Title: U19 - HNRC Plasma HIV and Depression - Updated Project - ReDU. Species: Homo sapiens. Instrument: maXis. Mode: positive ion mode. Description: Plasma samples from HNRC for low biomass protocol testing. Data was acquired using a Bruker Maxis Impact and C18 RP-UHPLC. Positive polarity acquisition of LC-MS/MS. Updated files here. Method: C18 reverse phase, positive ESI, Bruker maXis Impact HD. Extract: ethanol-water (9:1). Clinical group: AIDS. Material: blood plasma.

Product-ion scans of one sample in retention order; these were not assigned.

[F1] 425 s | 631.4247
strong (>30%): 317.179 335.189 353.200
medium (5-30%): 318.182 336.194 354.203
weak (<5%): 188.091 337.227 341.199 355.205 371.212 544.337 595.406 596.395

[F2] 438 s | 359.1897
strong (>30%): 341.179 359.187
medium (5-30%): 97.967 131.084 165.022 167.036 185.046 197.050 201.046 202.051 215.066 247.056 342.180 343.190
weak (<5%): 93.071 183.036 187.027 221.045

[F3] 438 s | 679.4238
strong (>30%): 341.179 359.190 360.195 377.201
medium (5-30%): 342.183 357.151 378.200 622.029
weak (<5%): 343.225 344.226 361.199 363.181 365.188 379.196

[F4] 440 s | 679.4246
strong (>30%): 341.180 359.190
medium (5-30%): 342.183 360.194 361.200 377.201
weak (<5%): 343.185 365.205 367.257 378.205 379.214 382.205

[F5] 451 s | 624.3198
strong (>30%): 622.029
medium (5-30%): 540.007
weak (<5%): 283.020 331.954 393.972 413.976 415.973 455.989 475.994 477.990 541.007 558.018

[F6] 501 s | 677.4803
strong (>30%): 677.479
weak (<5%): 196.865

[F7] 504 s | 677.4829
strong (>30%): 677.482
medium (5-30%): 351.227 353.269 373.212 374.210
weak (<5%): 367.198

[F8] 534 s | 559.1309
strong (>30%): 559.132
medium (5-30%): 223.066
weak (<5%): 80.947 123.042 209.031 224.066 225.039 225.063 226.046 227.034 268.994 282.051 283.047 284.055 285.006 287.006 299.064 300.065 301.059 301.204 302.066 337.236 355.070 356.072 357.067 543.404

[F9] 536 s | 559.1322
strong (>30%): 559.132
medium (5-30%): 73.049 357.067
weak (<5%): 184.889 204.060 223.063 225.038 226.049 227.040 228.049 268.993 281.174 283.190 285.018 287.008 299.065 300.069 301.055 339.250 355.070 356.064 358.071

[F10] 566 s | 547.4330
strong (>30%): 80.948 109.104 123.041 184.890 397.314 544.411 545.424 547.428

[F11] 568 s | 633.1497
strong (>30%): 633.150
medium (5-30%): 301.059 357.068
weak (<5%): 123.042 223.064 224.064 225.052 267.001 281.050 285.002 286.008 287.008 299.066 302.067 355.073 356.070 358.066 359.033 361.024 372.097 373.097

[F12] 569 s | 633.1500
strong (>30%): 633.150
medium (5-30%): 223.064 357.068
weak (<5%): 73.047 224.064 225.061 226.045 227.039 266.997 268.004 268.992 269.996 281.050 282.047 285.009 286.007 287.009 298.082 299.062 300.066 301.059 302.058 303.020 343.014 355.069 356.074 358.068 359.025 359.069 361.027 371.103 372.107 373.094 374.101 429.091 431.083

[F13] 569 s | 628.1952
strong (>30%): 223.064 285.010 299.062 355.070 356.069
medium (5-30%): 73.047 149.044 167.056 224.066 225.045 267.001 281.051 286.012 297.082 300.063 301.062 341.019 357.067 358.071 359.028 360.028 371.101 372.099 373.083 429.090
weak (<5%): 91.058 147.064 207.033 226.045 298.081 303.021 342.017 361.026 430.089 445.117 625.033

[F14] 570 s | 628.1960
strong (>30%): 223.064 285.010 299.063 355.069 356.069
medium (5-30%): 73.047 149.044 167.055 207.034 224.064 225.042 266.999 281.051 286.011 297.080 300.065 301.064 303.018 341.016 357.068 359.026 360.028 371.101 372.101 373.083 429.090 430.090
weak (<5%): 184.889 226.043 227.043 287.010 304.025 342.015 358.068 361.023 625.037

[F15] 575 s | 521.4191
strong (>30%): 80.948 95.085 97.101 109.103 123.041 137.095 177.168 203.177 223.171 239.159 279.235 293.139 451.393 469.408

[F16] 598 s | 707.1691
strong (>30%): 707.169
medium (5-30%): 355.072 356.070 357.069 359.026 360.028
weak (<5%): 140.070 223.063 225.060 267.001 283.046 284.811 285.009 287.008 297.085 299.065 300.069 301.056 304.019 341.021 343.020 358.073 361.031 371.100 372.099 373.101 429.083 430.089 431.089 704.536 705.454

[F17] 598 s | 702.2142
strong (>30%): 223.063 299.061 355.071 356.072 371.100
medium (5-30%): 73.047 149.045 224.064 225.042 266.998 281.052 285.010 297.083 300.063 301.063 341.018 357.069 358.074 359.030 360.029 373.085 429.087 430.086 431.085 445.117 446.119
weak (<5%): 167.052 207.036 282.049 286.015 287.010 298.076 303.022 342.022 361.027 372.100

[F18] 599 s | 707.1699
strong (>30%): 707.169
medium (5-30%): 223.062 355.069 356.071 357.069
weak (<5%): 73.049 149.045 151.042 167.055 224.066 225.061 227.043 283.043 285.008 286.008 287.010 299.064 300.059 301.058 341.021 343.017 358.073 359.026 360.032 361.026 362.028 371.103 372.101 373.096 374.088 416.038 429.094 430.084 431.086 446.121 447.122

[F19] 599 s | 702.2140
strong (>30%): 223.063 299.062 355.070 359.028
medium (5-30%): 73.047 167.055 224.064 225.043 266.997 267.998 281.053 282.050 285.010 286.013 297.083 300.062 301.060 341.018 356.071 357.071 360.029 361.028 371.103 372.104 373.092 429.087 430.090 431.086 445.122
weak (<5%): 147.068 149.043 207.034 239.096 298.086 303.022 342.020

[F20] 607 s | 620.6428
strong (>30%): 477.990 540.006 558.016
medium (5-30%): 331.953 351.959 393.972 413.977 415.973 455.986 457.984 475.996 541.010
weak (<5%): 125.991 186.962 267.944 269.937 274.933 287.948 289.942 290.925 291.937 292.922 311.948 329.962 333.951 349.963 353.957 371.969 373.964 391.973 395.966 411.980 414.961 478.986 494.003 602.021

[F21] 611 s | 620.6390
strong (>30%): 477.989 540.006 558.017
medium (5-30%): 289.942 331.953 351.960 353.956 393.970 413.977 415.973 455.987 457.985 475.993 541.008
weak (<5%): 125.991 204.973 248.978 269.937 274.931 287.947 290.927 291.938 309.951 311.946 329.958 333.952 349.966 352.947 373.961 391.976 395.967 411.986 416.958 478.983 559.016 602.028

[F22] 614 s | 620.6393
strong (>30%): 477.990 540.007 558.016
medium (5-30%): 289.945 331.955 351.960 393.972 413.976 415.973 455.989 457.982 475.994 478.991 541.008
weak (<5%): 125.992 168.002 248.982 267.940 269.937 274.933 287.947 290.927 291.936 292.924 309.953 311.947 329.957 333.951 349.963 353.954 371.968 391.976 395.965 411.978 559.019 602.021

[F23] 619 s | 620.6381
strong (>30%): 477.990 540.006 558.016
medium (5-30%): 289.944 331.953 351.961 393.970 413.976 415.971 455.988 457.983 475.993 541.008
weak (<5%): 125.992 245.939 269.937 287.947 290.927 291.938 292.925 309.954 311.947 329.960 333.951 353.957 354.939 371.966 373.964 395.969 411.985 416.964 476.994 478.987 494.008 559.020 602.024

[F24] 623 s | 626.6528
strong (>30%): 623.033 624.032
medium (5-30%): 355.077 478.994 541.005 542.012 559.018 625.033
weak (<5%): 190.905 208.909 289.945 299.067 309.133 356.072 393.972 394.973 415.988 456.994 476.004 476.982 477.992 480.000 558.019 560.017 622.028 623.950

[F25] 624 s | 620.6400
strong (>30%): 477.990 540.006 558.017
medium (5-30%): 289.943 331.953 351.960 393.972 413.976 415.974 455.989 457.983 475.993 541.011
weak (<5%): 125.991 168.000 204.978 245.940 247.932 269.937 287.948 290.928 291.938 309.952 311.948 329.956 333.951 349.966 352.943 353.955 373.964 391.974 395.966 411.982 478.985 559.018 602.020

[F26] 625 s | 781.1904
strong (>30%): 781.185
medium (5-30%): 223.063 284.810 285.012 300.061 301.059 342.775 355.070 356.071 357.070
weak (<5%): 281.050 282.050 286.008 287.004 297.086 299.061 343.020 352.806 358.066 359.040 360.029 362.026 431.073

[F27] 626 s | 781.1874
strong (>30%): 781.188
medium (5-30%): 299.062 301.061 355.070 356.070 357.068 360.026
weak (<5%): 167.056 190.906 221.079 223.065 224.068 225.048 266.999 281.052 282.051 283.048 285.012 287.008 297.079 300.064 341.021 342.771 343.017 358.070 359.029 361.027 371.104 372.106 373.096 374.085 375.084 429.094 430.090 431.084 432.094

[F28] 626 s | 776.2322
strong (>30%): 223.064 299.062 355.070 356.071 359.029 371.102
medium (5-30%): 73.047 149.046 167.056 224.065 225.044 227.042 266.999 281.053 282.049 285.010 297.082 300.061 301.061 341.021 357.071 360.029 361.027 372.102 373.087 415.037 429.088 430.090 431.086 445.120 503.110
weak (<5%): 239.095 286.010 287.010 342.016 358.068

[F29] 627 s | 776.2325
strong (>30%): 223.064 299.062 355.070 356.073 359.029 371.101
medium (5-30%): 73.048 149.044 167.054 224.064 225.043 267.000 281.050 285.010 286.012 297.084 300.062 301.059 341.019 357.067 360.028 361.026 372.101 373.095 429.089 430.087 431.089 445.123 446.120
weak (<5%): 282.055 287.009 298.088 342.016 343.015 358.070 415.033

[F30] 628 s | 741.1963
strong (>30%): 149.044 167.055 239.095 281.052 299.061 359.027 415.038
medium (5-30%): 140.069 147.066 150.045 164.920 190.901 207.026 221.083 222.093 225.044 226.045 240.100 282.049 283.048 285.007 300.062 301.060 341.017 342.015 344.976 345.985 355.070 357.062 360.032 361.025 416.036 429.086 430.090 503.104 504.114
